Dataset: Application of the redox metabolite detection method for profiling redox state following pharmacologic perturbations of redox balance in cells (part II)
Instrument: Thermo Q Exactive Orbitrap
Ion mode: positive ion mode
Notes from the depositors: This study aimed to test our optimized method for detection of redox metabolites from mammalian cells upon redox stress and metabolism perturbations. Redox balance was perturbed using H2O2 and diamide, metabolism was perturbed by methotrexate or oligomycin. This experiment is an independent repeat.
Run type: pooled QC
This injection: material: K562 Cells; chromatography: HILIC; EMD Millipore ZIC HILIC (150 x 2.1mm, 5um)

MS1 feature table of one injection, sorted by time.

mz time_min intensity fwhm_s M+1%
674.011 5.43 7.0e4 41 -
447.347 5.43 7.0e4 54 -
336.325 5.43 6.3e4 54 -
211.169 5.43 6.0e4 20 -
289.248 5.43 5.9e4 43 -
738.622 5.43 5.8e4 17 -
214.180 5.43 5.6e4 45 -
273.253 5.43 4.9e4 24 -
269.124 5.43 4.8e4 11 -
880.874 5.43 4.5e4 22 -
182.165 5.43 4.4e4 9 -
181.122 5.43 3.5e4 13 -
259.103 5.46 4.6e5 17 12
148.060 5.46 6.6e4 58 -
451.302 5.46 5.2e4 13 -
281.085 5.50 2.5e5 17 -
432.387 5.50 6.8e4 37 -
74.099 5.50 6.2e4 17 -
207.159 5.50 5.9e4 13 -
324.216 5.50 5.4e4 15 -
123.117 5.50 5.2e4 39 -
297.058 5.50 5.1e4 9 -
169.122 5.50 5.1e4 11 -
132.065 5.50 5.1e4 20 -
212.143 5.50 5.1e4 28 -
286.212 5.50 4.7e4 11 -
73.065 5.50 4.6e4 17 -
183.138 5.50 3.6e4 9 -
173.092 5.54 2.6e5 15 -
428.274 5.54 2.2e5 97 -
227.086 5.54 2.1e5 17 -
383.399 5.54 1.7e5 74 29
155.081 5.54 1.6e5 17 -
76.076 5.54 1.4e5 13 -
388.253 5.54 5.0e4 17 -
186.196 5.54 5.0e4 11 -
463.146 5.54 4.6e4 9 -
358.201 5.54 4.5e4 13 -
183.149 5.54 4.1e4 26 -
312.228 5.54 3.9e4 13 -
107.070 5.54 3.7e4 9 -
476.198 5.54 3.7e4 11 -
130.142 5.54 3.7e4 9 -
186.149 5.54 3.5e4 11 -
128.953 5.57 3.1e5 15 -
462.924 5.57 9.3e4 30 -
235.060 5.57 8.0e4 13 -
102.091 5.57 6.0e4 45 -
216.098 5.57 5.9e4 15 -
177.148 5.57 4.8e4 9 -
212.032 5.57 4.6e4 11 -
229.199 5.57 4.4e4 9 -
342.300 5.57 3.7e4 11 -
204.113 5.61 2.3e5 13 -
202.118 5.61 1.4e5 20 -
145.049 5.61 1.4e5 20 -
85.028 5.61 1.2e5 17 -
204.110 5.61 1.1e5 13 -
204.200 5.61 6.3e4 11 -
98.984 5.61 5.0e4 13 -
294.054 5.61 4.6e4 17 -
550.217 5.61 4.2e4 9 -
206.102 5.61 3.9e4 9 -
284.098 5.64 1.3e5 24 -
300.120 5.64 1.2e5 17 -
684.201 5.64 5.2e4 13 -
125.084 5.64 3.8e4 28 -
191.110 5.64 3.7e4 9 -
113.060 5.64 3.5e4 15 -
216.058 5.68 1.6e5 39 -
184.058 5.68 1.0e5 17 -
160.097 5.68 1.0e5 17 -
358.294 5.68 6.3e4 17 -
282.029 5.68 6.2e4 20 -
365.206 5.68 5.2e4 11 -
350.326 5.68 5.0e4 17 -
410.185 5.68 4.8e4 9 -
283.174 5.68 4.5e4 24 -
235.090 5.68 4.4e4 11 -
310.310 5.68 3.8e4 15 -
75.093 5.68 3.6e4 9 -
266.088 5.68 3.6e4 11 -
116.070 5.72 1.5e5 22 -
193.159 5.72 3.9e4 11 -
130.086 5.75 4.6e5 15 -
112.050 5.75 3.2e5 15 -
132.106 5.75 1.9e5 15 -
86.099 5.75 8.7e4 9 -
192.138 5.75 8.1e4 11 -
734.565 5.75 7.8e4 13 -
82.014 5.75 7.5e4 50 -
106.086 5.75 7.5e4 11 -
176.091 5.75 7.0e4 28 -
383.217 5.75 6.9e4 109 -
388.058 5.75 6.8e4 17 -
166.107 5.75 6.4e4 11 -
115.075 5.75 5.4e4 17 -
706.535 5.75 5.4e4 15 -
468.298 5.75 5.3e4 20 -
227.102 5.75 4.6e4 15 -
370.233 5.79 3.6e5 15 23
329.141 5.79 3.2e5 15 -
158.081 5.79 2.6e5 33 -
118.081 5.79 2.5e5 9 -
416.260 5.79 2.0e5 13 33
92.110 5.79 2.0e5 15 -
594.020 5.79 1.6e5 39 -
425.300 5.79 1.6e5 17 -
438.242 5.79 1.5e5 13 -
342.169 5.79 1.1e5 15 -
328.011 5.79 1.0e5 254 -
326.192 5.79 1.0e5 17 -
460.224 5.79 9.6e4 13 -
432.237 5.79 9.1e4 15 -
369.134 5.79 8.6e4 15 -
252.101 5.79 7.8e4 17 -
387.153 5.79 7.6e4 20 -
225.196 5.79 7.5e4 71 -
476.199 5.79 7.1e4 13 -
154.084 5.79 6.9e4 13 -
100.076 5.79 5.9e4 35 -
348.174 5.79 5.7e4 15 -
630.952 5.79 5.2e4 26 -
169.122 5.79 5.2e4 9 -
570.456 5.79 4.7e4 24 -
759.569 5.79 4.4e4 11 -
193.094 5.83 3.0e5 50 -
236.124 5.83 1.8e5 20 -
257.146 5.83 1.7e5 9 -
140.068 5.83 1.5e5 11 -
133.099 5.83 1.2e5 13 -
620.435 5.83 1.1e5 95 -
118.120 5.83 1.1e5 9 -
444.269 5.83 6.9e4 17 -
399.346 5.83 6.4e4 65 -
270.217 5.83 6.1e4 28 -
238.180 5.83 5.9e4 28 -
132.061 5.83 5.5e4 11 -
352.320 5.83 5.1e4 9 -
128.107 5.83 3.9e4 15 -
533.386 5.83 3.6e4 9 -
132.096 5.86 2.9e5 15 -
176.139 5.86 1.5e5 24 -
118.052 5.86 1.4e5 11 -
199.169 5.86 1.4e5 254 -
234.982 5.86 8.4e4 41 -
168.077 5.86 8.0e4 30 -
429.278 5.86 6.7e4 37 -
220.133 5.86 6.6e4 15 -
174.998 5.86 5.8e4 20 -
283.174 5.86 5.8e4 17 -
403.305 5.86 5.7e4 41 -
172.096 5.86 5.2e4 15 -
177.069 5.86 4.5e4 11 -
136.076 5.86 4.1e4 15 -
177.054 5.86 3.8e4 20 -
209.068 5.90 1.5e5 43 -
288.191 5.90 1.1e5 20 -
235.164 5.90 9.9e4 9 -
236.072 5.90 6.2e4 43 -
451.302 5.90 6.2e4 15 -
157.170 5.90 5.9e4 33 -
212.212 5.90 5.8e4 17 -
782.563 5.90 5.6e4 22 -
207.174 5.90 5.6e4 11 -
98.984 5.90 5.3e4 85 -
155.106 5.90 5.3e4 13 -
285.180 5.90 5.0e4 33 -
149.117 5.90 4.7e4 9 -
304.175 5.90 4.5e4 9 -
342.299 5.90 4.3e4 9 -
248.149 5.93 3.7e5 17 15
344.227 5.93 6.8e4 76 -
174.127 5.93 6.7e4 76 -
526.430 5.93 6.5e4 37 -
101.060 5.93 4.9e4 13 -
194.022 5.97 1.2e5 11 -
203.223 5.97 6.2e4 26 -
154.086 5.97 6.1e4 30 -
434.334 5.97 6.1e4 85 -
294.053 5.97 4.9e4 11 -
476.393 5.97 4.1e4 9 -
174.123 6.01 2.1e5 17 -
165.051 6.01 1.1e5 20 -
202.071 6.01 1.1e5 13 -
532.438 6.01 6.2e4 70 -
139.112 6.01 5.0e4 46 -
212.164 6.01 4.6e4 11 -
569.983 6.01 4.4e4 9 -
710.197 6.01 4.3e4 9 -
257.053 6.04 2.5e5 9 -
184.060 6.04 1.2e5 13 -
601.333 6.04 6.9e4 15 -
124.024 6.04 6.4e4 9 -
123.117 6.04 5.7e4 41 -
113.059 6.04 4.0e4 11 -
272.258 6.04 3.9e4 9 -
174.013 6.08 4.6e5 15 -
123.055 6.08 4.3e5 11 -
280.138 6.08 3.9e5 11 -
255.108 6.08 3.8e5 9 -
102.055 6.08 3.6e5 11 -
600.074 6.08 3.1e5 11 -
303.056 6.08 2.7e5 11 -
151.058 6.08 2.6e5 9 -
261.120 6.08 2.5e5 15 -
140.068 6.08 2.4e5 9 -
87.026 6.08 1.9e5 11 -
171.028 6.08 1.5e5 15 -
413.140 6.08 1.4e5 11 -
262.128 6.08 1.4e5 6 -
798.947 6.08 1.3e5 11 52
170.060 6.08 1.3e5 11 -
709.195 6.08 1.3e5 17 -
806.938 6.08 1.2e5 13 -
158.068 6.08 1.1e5 9 -
426.942 6.08 1.0e5 11 -
109.063 6.08 7.6e4 9 -
143.073 6.08 5.2e4 9 -
115.075 6.08 4.9e4 9 -
335.157 6.08 4.9e4 11 -
146.060 6.12 4.6e5 13 -
159.091 6.12 3.4e5 13 -
348.994 6.12 3.3e5 11 -
409.184 6.12 2.9e5 15 -
540.011 6.12 2.4e5 11 -
130.045 6.12 2.2e5 9 -
144.081 6.12 1.9e5 13 -
118.065 6.12 1.9e5 13 -
156.057 6.12 1.9e5 11 -
168.011 6.12 1.8e5 11 -
245.149 6.12 1.4e5 13 -
132.081 6.12 1.3e5 15 -
675.084 6.12 1.2e5 13 -
151.056 6.12 1.1e5 15 -
622.055 6.12 1.0e5 13 -
253.129 6.12 1.0e5 15 -
304.247 6.12 9.1e4 165 -
215.130 6.12 8.2e4 9 -
150.112 6.12 7.9e4 135 -
322.087 6.12 7.8e4 9 -
187.107 6.12 7.6e4 11 -
130.065 6.12 6.3e4 11 -
90.066 6.12 6.2e4 15 -
600.978 6.12 6.2e4 13 -
198.104 6.12 6.1e4 11 -
170.165 6.12 5.6e4 68 -
198.112 6.12 5.4e4 46 -
268.103 6.12 5.4e4 74 -
214.180 6.12 5.2e4 9 -
789.616 6.12 4.4e4 9 -
186.196 6.12 4.2e4 28 -
325.037 6.15 1.9e5 17 -
160.108 6.15 1.8e5 13 -
561.993 6.15 1.3e5 11 -
119.085 6.15 1.2e5 65 -
206.094 6.15 7.6e4 9 -
141.091 6.15 4.8e4 68 -
228.122 6.15 4.7e4 55 -
403.304 6.15 4.6e4 39 -
299.118 6.19 8.6e4 11 -
538.162 6.19 6.6e4 57 -
211.169 6.19 4.9e4 17 -
207.174 6.19 4.8e4 22 -
101.060 6.19 4.2e4 11 -
249.060 6.22 1.6e5 15 -
209.068 6.22 7.2e4 24 -
141.138 6.22 5.3e4 42 -
194.022 6.22 4.2e4 13 -
182.165 6.22 4.2e4 37 -
138.055 6.26 2.4e5 17 -
383.399 6.26 2.2e5 59 26
178.086 6.26 1.4e5 17 -
183.078 6.26 1.3e5 165 -
172.060 6.26 1.3e5 15 -
374.062 6.26 1.1e5 169 -
227.175 6.26 1.0e5 161 -
270.217 6.26 9.2e4 76 -
203.183 6.26 8.8e4 248 -
188.175 6.26 8.6e4 128 -
211.069 6.26 8.4e4 11 -
126.055 6.26 8.0e4 61 -
436.341 6.26 7.9e4 61 -
312.227 6.26 7.5e4 18 -
364.136 6.26 7.3e4 53 -
324.216 6.26 6.6e4 55 -
492.404 6.26 6.4e4 22 -
200.183 6.26 6.1e4 59 -
449.366 6.26 5.8e4 37 -
220.133 6.26 5.7e4 53 -
225.196 6.26 5.6e4 18 -
196.097 6.26 5.5e4 9 -
131.118 6.26 5.3e4 26 -
432.387 6.26 5.3e4 59 -
212.143 6.26 5.2e4 26 -
476.394 6.26 5.2e4 20 -
459.415 6.26 5.1e4 26 -
101.107 6.26 4.8e4 11 -
212.212 6.26 4.6e4 39 -
357.282 6.26 4.5e4 20 -
257.150 6.26 4.4e4 9 -
465.376 6.26 4.3e4 37 -
236.112 6.26 3.9e4 13 -
178.035 6.26 3.6e4 22 -
440.942 6.30 1.6e5 37 -
195.995 6.30 1.1e5 24 -
151.112 6.30 6.7e4 83 -
358.294 6.30 5.8e4 61 -
273.253 6.30 5.5e4 35 -
350.326 6.30 5.3e4 57 -
73.065 6.30 4.4e4 11 -
230.175 6.30 4.3e4 17 -
290.123 6.30 3.9e4 13 -
316.188 6.30 3.8e4 22 -
186.160 6.30 3.7e4 15 -
286.212 6.30 3.7e4 9 -
125.107 6.30 3.4e4 11 -
394.352 6.33 5.4e4 44 -
150.077 6.33 4.8e4 15 -
285.180 6.33 4.7e4 18 -
213.159 6.33 4.4e4 11 -
119.016 6.37 1.2e5 11 -
123.091 6.37 1.1e5 114 -
170.117 6.37 1.1e5 24 -
186.076 6.37 8.5e4 20 -
222.097 6.37 8.3e4 33 -
199.063 6.37 6.3e4 13 -
289.248 6.37 5.7e4 39 -
112.050 6.37 5.1e4 20 -
125.096 6.37 4.6e4 13 -
304.175 6.37 4.5e4 13 -
212.032 6.37 4.2e4 11 -
213.094 6.37 4.0e4 20 -
272.258 6.37 3.5e4 9 -
143.081 6.41 5.0e4 28 -
252.122 6.41 3.5e4 15 -
148.060 6.44 3.8e5 13 -
192.024 6.44 2.8e5 13 -
204.086 6.44 1.5e5 48 -
159.076 6.44 1.1e5 18 -
106.050 6.44 8.2e4 13 -
172.133 6.44 7.2e4 172 -
182.190 6.44 5.5e4 35 -
403.111 6.44 5.2e4 9 -
244.092 6.44 5.2e4 13 -
267.154 6.44 5.2e4 15 -
214.180 6.44 4.5e4 13 -
446.069 6.44 4.2e4 28 -
193.143 6.48 6.2e4 57 -
250.139 6.48 4.3e4 13 -
212.164 6.48 4.2e4 63 -
215.157 6.48 3.6e4 13 -
227.063 6.52 7.7e4 18 -
155.106 6.52 6.8e4 66 -
212.084 6.52 5.1e4 31 -
207.159 6.52 4.7e4 59 -
224.112 6.52 4.2e4 11 -
205.082 6.55 3.1e5 13 -
188.055 6.55 1.3e5 13 -
121.039 6.55 7.8e4 113 -
358.200 6.55 4.2e4 22 -
170.081 6.55 3.7e4 15 -
243.964 6.55 3.4e4 11 -
160.017 6.59 1.1e5 15 -
144.927 6.59 8.2e4 48 -
212.105 6.59 6.1e4 39 -
234.917 6.59 5.2e4 20 -
196.979 6.59 5.1e4 24 -
223.063 6.59 4.9e4 22 -
212.143 6.59 4.7e4 28 -
278.202 6.59 4.1e4 37 -
663.452 6.59 4.0e4 9 -
120.081 6.59 3.7e4 22 -
127.061 6.59 3.6e4 11 -
139.018 6.63 4.1e4 22 -
202.921 6.63 4.0e4 15 -
153.127 6.63 3.7e4 31 -
243.060 6.66 3.2e5 15 -
191.102 6.66 2.8e5 13 -
145.072 6.66 8.3e4 15 -
149.117 6.66 5.6e4 59 -
162.112 6.66 5.3e4 11 -
286.212 6.66 4.9e4 20 -
186.944 6.66 4.4e4 24 -
228.083 6.66 4.3e4 11 -
168.946 6.66 4.3e4 18 -
125.096 6.66 4.0e4 37 -
190.071 6.66 3.7e4 9 -
294.227 6.66 3.4e4 11 -
152.056 6.70 4.8e5 15 -
128.953 6.70 4.7e5 35 -
203.139 6.70 2.4e5 13 -
267.058 6.70 1.9e5 22 -
205.104 6.70 1.7e5 15 -
165.066 6.70 9.4e4 13 -
245.076 6.70 4.3e4 11 -
160.097 6.70 4.2e4 13 -
117.138 6.70 4.2e4 22 -
155.118 6.70 4.1e4 46 -
113.060 6.70 4.0e4 11 -
